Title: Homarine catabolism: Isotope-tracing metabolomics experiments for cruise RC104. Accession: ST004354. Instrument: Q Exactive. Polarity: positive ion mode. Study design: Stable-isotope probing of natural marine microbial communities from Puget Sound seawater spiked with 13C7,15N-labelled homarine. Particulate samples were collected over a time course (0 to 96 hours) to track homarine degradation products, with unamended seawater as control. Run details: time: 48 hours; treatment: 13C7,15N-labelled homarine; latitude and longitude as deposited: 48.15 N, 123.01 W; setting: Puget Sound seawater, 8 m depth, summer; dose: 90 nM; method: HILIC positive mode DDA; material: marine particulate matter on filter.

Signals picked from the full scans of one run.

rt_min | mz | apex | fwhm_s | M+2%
17.66 | 99.1001 | 7.9e3 | 93 | -
17.66 | 141.1134 | 7.7e3 | 43 | -
17.68 | 105.0426 | 4.6e4 | 106 | -
17.68 | 184.0750 | 1.5e4 | 71 | -
17.68 | 300.9652 | 8.1e3 | 13 | -
17.68 | 195.1222 | 7.8e3 | 27 | -
17.70 | 143.0107 | 5.8e4 | 241 | -
17.70 | 95.0495 | 4.7e4 | 13 | -
17.73 | 165.0639 | 6.1e4 | 16 | -
17.73 | 184.0372 | 1.4e4 | 83 | -
17.73 | 75.0941 | 1.3e4 | 52 | -
17.73 | 179.0103 | 8.9e3 | 22 | -
17.73 | 279.0010 | 7.6e3 | 38 | -
17.75 | 141.0138 | 2.0e4 | 128 | -
17.75 | 135.0474 | 1.1e4 | 12 | -
17.75 | 88.0891 | 9.2e3 | 16 | -
17.80 | 375.1157 | 8.1e3 | 93 | -
17.82 | 140.0148 | 2.1e4 | 228 | -
17.82 | 101.1077 | 1.2e4 | 50 | -
17.82 | 224.0365 | 9.6e3 | 83 | -
17.84 | 125.0709 | 2.1e4 | 234 | -
17.84 | 125.0470 | 8.0e3 | 8 | -
17.86 | 99.0920 | 7.7e3 | 15 | -
17.91 | 115.0602 | 1.2e4 | 22 | -
17.96 | 84.0579 | 2.9e4 | 142 | -
17.96 | 88.0884 | 9.9e3 | 14 | -
17.96 | 136.0215 | 8.2e3 | 42 | -
17.98 | 95.0496 | 6.2e4 | 30 | -
17.98 | 115.0949 | 1.3e4 | 50 | -
18.00 | 162.1276 | 9.9e3 | 142 | -
18.00 | 520.3544 | 8.2e3 | 10 | -
18.03 | 327.9435 | 8.2e3 | 40 | -
18.03 | 167.1065 | 7.8e3 | 9 | -
18.03 | 110.0603 | 7.7e3 | 8 | -
18.05 | 165.0639 | 6.0e4 | 29 | -
18.05 | 116.1265 | 2.7e4 | 326 | -
18.05 | 184.0566 | 2.6e4 | 288 | -
18.05 | 88.0891 | 9.6e3 | 15 | -
18.05 | 198.1277 | 8.1e3 | 21 | -
18.07 | 126.0349 | 9.6e3 | 40 | -
18.07 | 130.9328 | 8.5e3 | 15 | -
18.07 | 186.1851 | 8.0e3 | 29 | -
18.07 | 120.0237 | 7.7e3 | 17 | -
18.09 | 101.0349 | 8.0e3 | 56 | -
18.12 | 198.0091 | 3.5e4 | 44 | -
18.12 | 203.9555 | 1.5e4 | 24 | -
18.14 | 142.0479 | 1.3e4 | 56 | -
18.14 | 113.0712 | 9.9e3 | 100 | -
18.14 | 123.3943 | 9.6e3 | 21 | -
18.14 | 392.2871 | 8.8e3 | 17 | -
18.14 | 222.1123 | 7.7e3 | 15 | -
18.16 | 122.9700 | 8.6e3 | 11 | -
18.16 | 374.9618 | 7.7e3 | 39 | -
18.19 | 212.9857 | 2.5e4 | 164 | -
18.19 | 279.1588 | 1.3e4 | 179 | -
18.19 | 165.0303 | 1.2e4 | 98 | -
18.19 | 512.8948 | 7.9e3 | 43 | -
18.21 | 154.0442 | 4.4e4 | 668 | -
18.21 | 209.0518 | 8.5e3 | 159 | -
18.23 | 141.0063 | 1.2e4 | 60 | -
18.26 | 138.0274 | 2.6e4 | 166 | -
18.26 | 170.0682 | 2.3e4 | 28 | -
18.26 | 247.9602 | 2.0e4 | 383 | -
18.26 | 186.9608 | 1.1e4 | 156 | -
18.26 | 179.0103 | 1.0e4 | 46 | -
18.26 | 154.0048 | 1.0e4 | 61 | -
18.26 | 247.1650 | 9.9e3 | 87 | -
18.26 | 343.2951 | 9.9e3 | 115 | -
18.26 | 520.3546 | 9.9e3 | 28 | -
18.26 | 129.1023 | 9.3e3 | 84 | -
18.26 | 300.9653 | 8.3e3 | 45 | -
18.28 | 223.0500 | 1.3e4 | 29 | -
18.28 | 132.1019 | 1.1e4 | 201 | -
18.30 | 273.2533 | 1.8e4 | 270 | -
18.30 | 185.0259 | 1.1e4 | 14 | -
18.30 | 123.0552 | 8.7e3 | 22 | -
18.33 | 196.9751 | 8.1e3 | 21 | -
18.35 | 178.1225 | 9.2e3 | 56 | -
18.35 | 183.0806 | 9.1e3 | 36 | -
18.35 | 286.0009 | 8.5e3 | 18 | -
18.37 | 181.1625 | 9.3e3 | 21 | -
18.37 | 226.0530 | 8.6e3 | 14 | -
18.37 | 190.9563 | 8.3e3 | 87 | -
18.40 | 95.0495 | 5.3e4 | 6 | -
18.40 | 164.0336 | 1.0e4 | 45 | -
18.42 | 228.1956 | 4.7e4 | 616 | -
18.42 | 315.0036 | 8.5e3 | 38 | -
18.42 | 180.0728 | 8.4e3 | 35 | -
18.44 | 346.9495 | 1.1e4 | 36 | -
18.44 | 439.9937 | 1.1e4 | 141 | -
18.44 | 73.0783 | 9.7e3 | 14 | -
18.44 | 330.9749 | 8.2e3 | 32 | -
18.44 | 415.9811 | 7.9e3 | 34 | -
18.46 | 88.0888 | 9.7e3 | 18 | -
18.46 | 158.1539 | 8.8e3 | 47 | -
18.46 | 147.0077 | 8.7e3 | 82 | -
18.46 | 241.9427 | 7.8e3 | 22 | -
18.49 | 165.0639 | 6.2e4 | 35 | -
18.49 | 328.9775 | 4.1e4 | 283 | -
18.49 | 84.0813 | 3.8e4 | 48 | -
18.49 | 178.0824 | 9.4e3 | 57 | -
18.49 | 148.1161 | 8.5e3 | 12 | -
18.49 | 254.9986 | 8.2e3 | 93 | -
18.51 | 194.0845 | 5.0e4 | 71 | -
18.51 | 525.8930 | 8.9e3 | 48 | -
18.51 | 436.3417 | 8.5e3 | 95 | -
18.51 | 126.0349 | 8.0e3 | 15 | -
18.51 | 141.0061 | 8.0e3 | 17 | -
18.54 | 221.0232 | 4.7e4 | 390 | -
18.54 | 117.1388 | 8.6e3 | 7 | -
18.54 | 179.0637 | 8.1e3 | 40 | -
18.56 | 199.0058 | 4.2e4 | 410 | -
18.56 | 130.0863 | 3.7e4 | 60 | -
18.56 | 198.0091 | 3.3e4 | 22 | -
18.56 | 327.9434 | 8.8e3 | 46 | -
18.58 | 320.1091 | 1.1e4 | 107 | -
18.60 | 223.0207 | 1.7e4 | 64 | -
18.60 | 245.0198 | 1.4e4 | 28 | -
18.60 | 128.0706 | 1.3e4 | 43 | -
18.60 | 201.0012 | 8.4e3 | 59 | -
18.60 | 168.0501 | 8.0e3 | 94 | -
18.63 | 147.1127 | 5.7e4 | 42 | -
18.63 | 181.0476 | 3.2e4 | 138 | -
18.63 | 125.0822 | 9.3e3 | 24 | -
18.63 | 88.0890 | 8.9e3 | 17 | -
18.63 | 182.0923 | 7.8e3 | 25 | -
18.65 | 200.0420 | 3.4e4 | 107 | -
18.65 | 437.9963 | 2.5e4 | 149 | -
18.65 | 184.0750 | 1.6e4 | 11 | -
18.65 | 161.9987 | 1.1e4 | 60 | -
18.65 | 252.1439 | 8.0e3 | 60 | -
18.67 | 95.0495 | 5.9e4 | 21 | -
18.67 | 115.0600 | 1.3e4 | 13 | -
18.67 | 319.1141 | 1.2e4 | 13 | -
18.67 | 196.9750 | 8.2e3 | 61 | -
18.67 | 145.9853 | 7.9e3 | 53 | -
18.67 | 118.1228 | 7.7e3 | 44 | -
18.70 | 99.0920 | 9.5e3 | 63 | -
18.70 | 375.1157 | 8.4e3 | 38 | -
18.70 | 198.1276 | 7.7e3 | 33 | -
18.72 | 222.0239 | 1.6e4 | 45 | -
18.72 | 412.9471 | 1.5e4 | 145 | -
18.72 | 242.0194 | 1.4e4 | 73 | -
18.72 | 453.9737 | 1.2e4 | 128 | -
18.72 | 197.0168 | 1.0e4 | 67 | -
18.74 | 106.0528 | 7.7e3 | 31 | -
18.77 | 237.0007 | 1.9e4 | 32 | -
18.77 | 268.9769 | 9.3e3 | 130 | -
18.77 | 331.0104 | 8.3e3 | 23 | -
18.79 | 201.0388 | 3.9e4 | 207 | -
18.79 | 284.9877 | 3.7e4 | 431 | -
18.79 | 115.0602 | 1.4e4 | 21 | -
18.79 | 73.0782 | 1.0e4 | 38 | -
18.79 | 230.0843 | 9.0e3 | 49 | -
18.79 | 162.1276 | 8.5e3 | 30 | -
18.81 | 167.0613 | 1.4e4 | 113 | -
18.81 | 221.9866 | 8.8e3 | 56 | -
18.81 | 286.9852 | 8.4e3 | 20 | -
18.81 | 110.0603 | 7.8e3 | 22 | -
18.81 | 502.9141 | 7.8e3 | 17 | -
18.81 | 141.0051 | 7.8e3 | 75 | -
18.84 | 208.1906 | 8.3e3 | 24 | -
18.89 | 224.9872 | 8.4e3 | 146 | -
18.91 | 182.0339 | 1.2e4 | 10 | -
18.91 | 138.1025 | 1.0e4 | 71 | -
18.91 | 105.0742 | 8.3e3 | 45 | -
18.91 | 238.9505 | 7.8e3 | 15 | -
18.91 | 301.9516 | 7.7e3 | 54 | -
18.93 | 156.9825 | 1.8e4 | 19 | -
18.93 | 123.0553 | 9.4e3 | 51 | -
18.93 | 121.9731 | 9.4e3 | 20 | -
18.93 | 88.0889 | 8.4e3 | 9 | -
18.96 | 165.0639 | 3.9e4 | 32 | -
18.96 | 101.0349 | 7.9e3 | 40 | -
18.96 | 199.1691 | 7.7e3 | 40 | -
19.03 | 142.0478 | 1.1e4 | 10 | -
19.03 | 245.9684 | 1.0e4 | 14 | -
19.03 | 88.0886 | 8.1e3 | 9 | -
19.05 | 234.1851 | 9.1e3 | 45 | -
19.07 | 145.1083 | 1.1e4 | 146 | -
19.07 | 137.0559 | 7.7e3 | 16 | -
19.10 | 184.0747 | 1.0e4 | 13 | -
19.10 | 123.3942 | 9.5e3 | 52 | -
19.12 | 123.0316 | 2.8e4 | 37 | -
19.12 | 236.0737 | 1.9e4 | 63 | -
19.12 | 98.9845 | 9.9e3 | 61 | -
19.12 | 109.0763 | 9.0e3 | 10 | -
19.12 | 167.0430 | 8.1e3 | 13 | -
19.15 | 203.0065 | 1.2e4 | 98 | -
19.15 | 99.9710 | 1.1e4 | 14 | -
19.15 | 153.0505 | 1.0e4 | 56 | -
19.15 | 145.0276 | 8.8e3 | 37 | -
19.15 | 117.1024 | 8.3e3 | 35 | -
19.17 | 164.0804 | 1.3e4 | 20 | -
19.17 | 186.1851 | 1.1e4 | 27 | -
19.17 | 183.0330 | 8.3e3 | 37 | -
19.20 | 214.0695 | 1.6e4 | 51 | -
19.20 | 497.9180 | 8.5e3 | 23 | -
19.20 | 558.9174 | 8.1e3 | 7 | -
19.20 | 416.9776 | 8.0e3 | 27 | -
